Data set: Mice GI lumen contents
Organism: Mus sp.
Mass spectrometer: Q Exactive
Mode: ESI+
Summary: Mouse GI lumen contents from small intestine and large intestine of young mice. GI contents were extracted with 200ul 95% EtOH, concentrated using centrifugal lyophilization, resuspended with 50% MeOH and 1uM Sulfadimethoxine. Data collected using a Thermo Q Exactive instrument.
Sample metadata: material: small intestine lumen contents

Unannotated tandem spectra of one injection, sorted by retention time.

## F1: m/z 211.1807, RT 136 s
ProductMz	Rel. Int.
80.9478	0.044
88.0755	0.030
88.9526	0.025
95.0488	0.024
99.0439	0.031
109.0645	0.023
123.9598	0.020
153.0909	0.027
167.1542	0.025
211.1804	1.000

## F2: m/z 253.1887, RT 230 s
ProductMz	Rel. Int.
109.1013	0.067
121.1013	0.097
123.0805	0.082
141.0912	0.080
152.0711	0.066
160.2070	0.081
169.1339	0.080
208.1332	0.179
242.9303	0.058
253.1886	1.000

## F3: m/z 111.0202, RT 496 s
ProductMz	Rel. Int.
58.0655	0.035
69.0449	0.024
70.0653	0.053
78.9990	0.104
79.9967	0.042
87.0040	0.030
88.0042	1.000
89.0019	0.425
97.0094	0.189
98.0071	0.083

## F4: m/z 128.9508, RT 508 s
ProductMz	Rel. Int.
77.0012	0.047
77.9988	0.678
86.0064	0.075
87.0040	1.000
96.0092	0.024
111.9683	0.058
112.9667	0.027
113.9637	0.836
